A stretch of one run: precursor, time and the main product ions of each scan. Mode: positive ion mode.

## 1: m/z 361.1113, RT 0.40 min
85.030 = 0.06, 127.038 = 0.13, 145.049 = 0.07, 185.040 = 0.05, 200.047 = 0.05, 203.052 = 0.10, 241.069 = 0.13, 329.028 = 0.05, 329.085 = 0.78, 330.087 = 0.08, 343.102 = 0.76, 361.112 = 1.00

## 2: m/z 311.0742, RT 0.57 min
103.052 = 0.07, 105.072 = 0.05, 120.080 = 0.12, 130.064 = 0.08, 131.049 = 0.05, 132.082 = 0.21, 149.020 = 0.04, 161.067 = 0.07, 185.042 = 0.28, 204.104 = 0.05, 264.126 = 0.17, 311.074 = 1.00

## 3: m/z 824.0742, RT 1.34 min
203.052 = 1.00, 204.055 = 0.11, 644.013 = 0.33, 645.009 = 0.04

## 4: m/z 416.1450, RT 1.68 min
103.038 = 0.20, 127.043 = 0.14, 145.049 = 0.25, 196.068 = 0.12, 257.102 = 0.11, 275.113 = 0.41, 309.081 = 0.13, 357.153 = 1.00, 359.131 = 0.47, 401.145 = 0.19

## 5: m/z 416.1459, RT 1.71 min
103.039 = 0.17, 127.038 = 0.34, 145.051 = 0.35, 196.070 = 0.18, 275.112 = 0.67, 357.151 = 1.00, 358.155 = 0.16, 359.131 = 0.58, 401.141 = 0.18

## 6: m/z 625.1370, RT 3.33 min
477.990 = 0.05, 540.006 = 0.13, 558.015 = 0.04, 622.029 = 1.00, 623.031 = 0.21

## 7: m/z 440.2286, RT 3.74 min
129.139 = 0.05, 147.044 = 1.00, 148.050 = 0.08, 203.117 = 0.08, 204.102 = 0.53, 205.105 = 0.08, 218.119 = 0.06, 221.130 = 0.07, 275.172 = 0.09, 292.202 = 0.40, 293.206 = 0.06, 421.212 = 0.05, 438.239 = 0.12, 440.227 = 0.09

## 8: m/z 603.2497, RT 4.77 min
147.044 = 0.46, 204.102 = 0.39, 275.175 = 0.12, 292.203 = 0.37, 312.118 = 0.47, 321.123 = 0.10, 420.228 = 0.11, 421.222 = 0.11, 438.239 = 1.00, 439.240 = 0.30, 460.219 = 0.11, 476.186 = 0.11, 530.230 = 0.17, 603.249 = 0.88

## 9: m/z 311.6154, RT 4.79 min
119.050 = 0.21, 147.044 = 1.00, 148.047 = 0.12, 184.007 = 0.09, 202.018 = 0.14, 204.102 = 0.07, 220.029 = 0.18, 230.083 = 0.08, 239.089 = 0.17, 248.098 = 0.07, 256.058 = 0.06, 274.074 = 0.06, 292.088 = 0.05, 303.103 = 0.15

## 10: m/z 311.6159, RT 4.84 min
119.048 = 0.31, 147.044 = 1.00, 148.047 = 0.12, 184.009 = 0.07, 202.017 = 0.09, 204.101 = 0.06, 220.028 = 0.14, 238.039 = 0.05, 239.088 = 0.11, 260.060 = 0.04, 278.071 = 0.05, 285.088 = 0.07, 289.086 = 0.07, 303.104 = 0.14

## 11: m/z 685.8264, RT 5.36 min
119.049 = 0.06, 147.044 = 1.00, 148.048 = 0.14, 204.102 = 0.08, 275.173 = 0.07, 438.238 = 0.14, 495.306 = 0.07, 641.335 = 0.06

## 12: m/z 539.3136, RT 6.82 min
86.095 = 0.03, 104.107 = 0.41, 146.982 = 0.16, 184.073 = 0.06, 240.099 = 0.04, 337.207 = 0.06, 337.274 = 0.17, 439.218 = 0.03, 473.198 = 0.09, 483.248 = 1.00, 484.253 = 0.15, 502.329 = 0.12, 509.776 = 0.05, 539.312 = 0.10

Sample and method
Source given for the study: food metagenome
MS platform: maXis
Run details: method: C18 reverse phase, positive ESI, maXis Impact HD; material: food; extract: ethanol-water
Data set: GFOP - Food - Plate1-26;28
Tags: Food, Global FoodOmics, GFOP, Beverage
MassIVE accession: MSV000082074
